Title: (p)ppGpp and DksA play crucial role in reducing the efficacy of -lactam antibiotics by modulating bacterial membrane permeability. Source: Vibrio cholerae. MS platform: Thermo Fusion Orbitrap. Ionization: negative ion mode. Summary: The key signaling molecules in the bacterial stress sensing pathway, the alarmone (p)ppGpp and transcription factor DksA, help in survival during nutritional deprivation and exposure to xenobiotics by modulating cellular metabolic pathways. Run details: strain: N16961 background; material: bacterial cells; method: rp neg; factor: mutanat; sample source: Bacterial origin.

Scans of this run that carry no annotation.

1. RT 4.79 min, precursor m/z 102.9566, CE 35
mz 97.5907 abund 100; mz 87.2413 abund 87; mz 87.5544 abund 82; mz 56.9894 abund 81; mz 58.5109 abund 79; mz 56.9793 abund 70; mz 88.4502 abund 69

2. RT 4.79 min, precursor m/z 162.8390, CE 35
mz 162.8385 abund 100; mz 61.9880 abund 84; mz 89.1087 abund 46; mz 158.1903 abund 43; mz 61.0550 abund 38

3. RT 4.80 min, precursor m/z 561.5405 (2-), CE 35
mz 78.9589 abund 100; mz 561.5406 abund 39; mz 226.0826 abund 20; mz 819.0173 abund 19; mz 244.0341 abund 18; mz 1013.3088 abund 17; mz 80.4166 abund 16; mz 492.0648 abund 16; mz 99.1239 abund 16; mz 191.7183 abund 16; mz 163.6531 abund 16; mz 59.5231 abund 15; mz 59.2834 abund 15; mz 304.4501 abund 15; mz 83.0177 abund 14; mz 53.5894 abund 14; mz 56.6206 abund 14; mz 54.9909 abund 14

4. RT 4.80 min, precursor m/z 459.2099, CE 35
mz 128.0347 abund 100; mz 199.0716 abund 94; mz 459.2098 abund 79; mz 119.9466 abund 45; mz 219.7906 abund 44; mz 222.1923 abund 43; mz 70.9491 abund 43; mz 61.9879 abund 40; mz 51.9841 abund 36; mz 354.0858 abund 36

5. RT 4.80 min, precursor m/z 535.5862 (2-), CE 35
mz 78.9587 abund 100; mz 408.0121 abund 23; mz 158.9249 abund 14; mz 535.5853 abund 11; mz 128.0347 abund 11; mz 143.0457 abund 11; mz 272.9564 abund 11; mz 339.0787 abund 10; mz 617.2227 abund 9; mz 272.0889 abund 9; mz 451.0170 abund 8; mz 371.0499 abund 8; mz 328.0460 abund 7; mz 150.0149 abund 7; mz 179.0464 abund 7; mz 150.0019 abund 7; mz 151.0497 abund 7; mz 742.4908 abund 7; mz 295.5511 abund 7; mz 567.8863 abund 7; mz 494.7360 abund 6; mz 64.2938 abund 6

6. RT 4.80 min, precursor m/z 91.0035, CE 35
mz 66.3892 abund 100; mz 55.1654 abund 91; mz 76.1406 abund 83

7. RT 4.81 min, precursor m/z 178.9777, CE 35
mz 90.9978 abund 100; mz 134.9875 abund 74; mz 173.5429 abund 33; mz 91.2834 abund 16; mz 51.2310 abund 15; mz 60.5121 abund 14; mz 75.7391 abund 13; mz 105.1637 abund 12

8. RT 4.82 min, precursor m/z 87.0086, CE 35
mz 87.0084 abund 100; mz 53.6714 abund 74; mz 72.3473 abund 66; mz 59.6972 abund 62; mz 51.1202 abund 56

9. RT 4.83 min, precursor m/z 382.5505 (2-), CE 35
mz 78.9587 abund 100; mz 134.0466 abund 43; mz 173.5435 abund 38; mz 158.9249 abund 15; mz 328.7431 abund 14; mz 69.2420 abund 13; mz 377.1068 abund 12; mz 357.0906 abund 12; mz 51.4260 abund 12; mz 124.4729 abund 12; mz 454.6635 abund 11; mz 52.7696 abund 11; mz 211.0009 abund 11; mz 355.8935 abund 11; mz 616.2982 abund 10; mz 150.4787 abund 10; mz 51.1734 abund 10; mz 145.9204 abund 10; mz 135.9818 abund 9

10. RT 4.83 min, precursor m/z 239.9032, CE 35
mz 173.5546 abund 100; mz 150.0103 abund 53; mz 149.9966 abund 48; mz 150.0036 abund 48; mz 55.8496 abund 44; mz 63.7939 abund 43; mz 127.2972 abund 43; mz 115.3775 abund 42; mz 62.7989 abund 42

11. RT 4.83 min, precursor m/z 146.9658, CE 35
mz 61.9881 abund 100

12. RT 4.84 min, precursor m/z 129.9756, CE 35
mz 61.9881 abund 100; mz 127.4573 abund 1; mz 62.2833 abund 1; mz 66.7249 abund 1; mz 102.0640 abund 1; mz 104.4073 abund 1; mz 103.6884 abund 1; mz 114.2436 abund 1; mz 61.7147 abund 1; mz 57.0771 abund 1
